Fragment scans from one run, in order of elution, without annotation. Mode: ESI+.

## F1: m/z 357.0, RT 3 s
267.0 (int. 0.20)
267.9 (int. 0.15)
269.0 (int. 1.00)
287.0 (int. 0.10)
341.0 (int. 0.05)

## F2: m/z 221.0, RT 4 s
72.8 (int. 1.00)
137.0 (int. 0.06)
164.9 (int. 0.11)
175.1 (int. 0.08)
179.0 (int. 0.11)
193.1 (int. 0.13)
203.1 (int. 0.14)
204.1 (int. 0.23)
205.0 (int. 0.93)
206.1 (int. 0.21)
206.9 (int. 0.05)
221.1 (int. 0.15)

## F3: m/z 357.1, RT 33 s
267.0 (int. 0.24)
268.1 (int. 0.15)
269.0 (int. 1.00)
286.8 (int. 0.10)
341.0 (int. 0.07)

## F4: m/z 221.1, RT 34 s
72.8 (int. 1.00)
133.0 (int. 0.07)
153.1 (int. 0.04)
163.0 (int. 0.06)
165.0 (int. 0.12)
175.1 (int. 0.05)
179.1 (int. 0.04)
193.0 (int. 0.17)
203.1 (int. 0.17)
205.1 (int. 0.83)
206.1 (int. 0.19)
207.2 (int. 0.04)
221.1 (int. 0.13)

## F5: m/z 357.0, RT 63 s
267.0 (int. 0.25)
268.0 (int. 0.13)
269.0 (int. 1.00)
286.9 (int. 0.10)
341.0 (int. 0.07)

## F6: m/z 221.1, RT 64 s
72.9 (int. 1.00)
137.2 (int. 0.04)
152.9 (int. 0.04)
164.9 (int. 0.07)
175.1 (int. 0.05)
179.0 (int. 0.07)
203.2 (int. 0.09)
205.0 (int. 0.80)
206.1 (int. 0.14)
221.1 (int. 0.05)

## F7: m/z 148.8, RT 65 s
92.9 (int. 0.12)
107.0 (int. 0.12)
121.0 (int. 0.14)
132.9 (int. 1.00)
149.0 (int. 0.17)

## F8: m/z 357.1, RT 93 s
267.0 (int. 0.21)
268.0 (int. 0.15)
269.0 (int. 1.00)
287.0 (int. 0.08)
341.0 (int. 0.07)

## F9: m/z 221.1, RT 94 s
72.8 (int. 1.00)
164.9 (int. 0.05)
175.1 (int. 0.05)
179.0 (int. 0.10)
193.1 (int. 0.18)
203.2 (int. 0.11)
205.0 (int. 0.74)
206.0 (int. 0.13)
207.0 (int. 0.08)
221.2 (int. 0.12)

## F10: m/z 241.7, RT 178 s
182.9 (int. 0.05)
199.8 (int. 0.15)
201.0 (int. 0.10)
222.9 (int. 0.10)
224.0 (int. 1.00)
241.7 (int. 0.15)

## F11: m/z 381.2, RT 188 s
124.9 (int. 0.05)
194.9 (int. 0.04)
200.9 (int. 0.65)
218.9 (int. 1.00)
226.9 (int. 0.06)
312.8 (int. 0.18)
321.2 (int. 0.10)
325.5 (int. 0.06)
327.1 (int. 0.05)
363.0 (int. 0.37)
364.0 (int. 0.10)

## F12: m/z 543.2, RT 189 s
363.1 (int. 0.52)
381.1 (int. 1.00)
458.7 (int. 0.12)

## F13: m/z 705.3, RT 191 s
363.1 (int. 0.15)
381.2 (int. 0.07)
525.2 (int. 0.67)
543.2 (int. 1.00)

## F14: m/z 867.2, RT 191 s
363.2 (int. 0.05)
525.3 (int. 0.41)
543.2 (int. 0.20)
687.2 (int. 0.86)
705.3 (int. 1.00)
782.6 (int. 0.04)

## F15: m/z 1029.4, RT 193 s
525.3 (int. 0.24)
543.4 (int. 0.12)
687.3 (int. 0.46)
705.3 (int. 0.35)
849.3 (int. 1.00)
867.3 (int. 0.94)

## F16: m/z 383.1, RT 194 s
200.9 (int. 0.08)
203.0 (int. 0.43)
221.0 (int. 1.00)
223.0 (int. 0.05)
245.1 (int. 0.04)
277.2 (int. 0.09)
298.8 (int. 0.35)
314.9 (int. 0.08)
324.9 (int. 0.07)
337.1 (int. 0.24)
338.7 (int. 0.14)
365.2 (int. 0.07)

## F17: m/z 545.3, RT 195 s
363.2 (int. 0.05)
365.1 (int. 0.50)
381.2 (int. 0.09)
382.1 (int. 0.10)
383.1 (int. 1.00)
460.9 (int. 0.04)

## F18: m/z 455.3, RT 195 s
197.0 (int. 0.05)
223.0 (int. 0.04)
232.8 (int. 0.06)
238.5 (int. 0.06)
281.1 (int. 0.17)
293.1 (int. 0.23)
307.0 (int. 0.20)
334.9 (int. 0.16)
381.1 (int. 1.00)
386.7 (int. 0.04)
401.3 (int. 0.11)
409.3 (int. 0.09)
419.0 (int. 0.14)
437.2 (int. 0.05)

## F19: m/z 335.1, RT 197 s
173.0 (int. 1.00)
185.0 (int. 0.16)
202.9 (int. 0.16)
273.1 (int. 0.07)
275.0 (int. 0.08)
289.1 (int. 0.57)
317.1 (int. 0.09)

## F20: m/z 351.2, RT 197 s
171.0 (int. 0.04)
188.9 (int. 1.00)
201.0 (int. 0.14)
206.9 (int. 0.05)
209.0 (int. 0.09)
230.9 (int. 0.10)
249.0 (int. 0.06)
269.8 (int. 0.05)
277.2 (int. 0.05)
291.1 (int. 0.04)
333.1 (int. 0.32)

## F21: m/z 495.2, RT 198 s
305.0 (int. 0.10)
309.1 (int. 0.07)
319.3 (int. 0.06)
333.2 (int. 0.20)
349.2 (int. 0.36)
364.8 (int. 0.13)
374.5 (int. 0.08)
395.9 (int. 0.10)
399.1 (int. 0.05)
411.5 (int. 0.05)
433.3 (int. 1.00)
435.2 (int. 0.43)
437.2 (int. 0.08)
457.2 (int. 0.06)
477.2 (int. 0.14)

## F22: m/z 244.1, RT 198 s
83.9 (int. 0.11)
95.9 (int. 0.09)
136.0 (int. 0.28)
138.1 (int. 0.15)
147.9 (int. 0.13)
154.1 (int. 0.32)
156.1 (int. 0.44)
166.0 (int. 0.32)
172.0 (int. 0.88)
184.1 (int. 0.09)
208.0 (int. 0.14)
226.1 (int. 1.00)
227.2 (int. 0.05)
244.2 (int. 0.44)

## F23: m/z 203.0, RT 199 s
112.9 (int. 0.13)
133.0 (int. 0.15)
143.0 (int. 0.09)
144.8 (int. 0.11)
147.0 (int. 0.20)
157.0 (int. 0.06)
159.1 (int. 0.19)
161.0 (int. 0.77)
172.9 (int. 0.08)
174.4 (int. 0.14)
175.1 (int. 0.42)
182.0 (int. 0.20)
185.1 (int. 1.00)
193.7 (int. 0.07)
203.0 (int. 0.10)

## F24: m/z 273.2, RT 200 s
112.9 (int. 0.05)
114.0 (int. 0.19)
115.0 (int. 0.12)
131.0 (int. 0.10)
156.0 (int. 0.13)
157.0 (int. 0.20)
160.0 (int. 0.06)
173.0 (int. 0.12)
195.1 (int. 0.04)
197.2 (int. 0.06)
213.1 (int. 0.15)
214.1 (int. 0.06)
231.2 (int. 1.00)
255.2 (int. 0.28)
256.2 (int. 0.30)

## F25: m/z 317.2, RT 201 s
118.8 (int. 0.04)
154.9 (int. 0.34)
173.0 (int. 0.06)
184.9 (int. 1.00)
186.2 (int. 0.12)
196.9 (int. 0.05)
201.3 (int. 0.04)
209.9 (int. 0.05)
228.4 (int. 0.06)
238.9 (int. 0.07)
257.1 (int. 0.08)
271.3 (int. 0.08)
275.9 (int. 0.23)
281.1 (int. 0.06)
289.2 (int. 0.20)
299.2 (int. 0.32)
300.0 (int. 0.05)
317.3 (int. 0.36)

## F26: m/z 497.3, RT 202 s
317.1 (int. 0.12)
335.1 (int. 1.00)
347.2 (int. 0.17)
365.3 (int. 0.22)
381.2 (int. 0.04)
434.9 (int. 0.20)
437.2 (int. 0.14)
451.7 (int. 0.06)
479.2 (int. 0.16)

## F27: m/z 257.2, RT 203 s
111.9 (int. 0.05)
112.9 (int. 0.52)
114.0 (int. 0.34)
115.0 (int. 0.11)
131.0 (int. 0.34)
137.9 (int. 0.04)
140.0 (int. 0.10)
155.9 (int. 1.00)
173.1 (int. 0.90)
197.1 (int. 0.40)
215.1 (int. 0.95)
239.1 (int. 0.22)
240.1 (int. 0.97)

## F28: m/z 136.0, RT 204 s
79.7 (int. 0.01)
90.9 (int. 0.02)
93.1 (int. 0.05)
94.0 (int. 0.09)
94.9 (int. 0.03)
108.0 (int. 0.13)
115.9 (int. 0.01)
118.0 (int. 0.05)
118.9 (int. 0.28)
136.0 (int. 1.00)

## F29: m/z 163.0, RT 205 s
105.0 (int. 0.08)
106.9 (int. 0.14)
121.0 (int. 0.05)
130.9 (int. 0.52)
134.9 (int. 0.14)
144.9 (int. 1.00)
163.0 (int. 0.12)

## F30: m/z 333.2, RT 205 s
170.9 (int. 0.06)
203.0 (int. 0.10)
213.1 (int. 0.08)
216.1 (int. 0.08)
261.1 (int. 0.05)
263.1 (int. 0.08)
271.0 (int. 1.00)
273.1 (int. 0.54)
273.9 (int. 0.07)
275.0 (int. 0.07)
284.2 (int. 0.05)
289.2 (int. 0.06)
291.2 (int. 0.12)
301.2 (int. 0.08)
305.2 (int. 0.04)
315.2 (int. 0.47)

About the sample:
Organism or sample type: Echinacea purpurea
Mass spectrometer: LTQ XL
Material: root extract
Title: Analysis of botanicals and botanical supplements by LC-MS/MS-based molecular networking: approaches for annotating plant metabolites and authentication
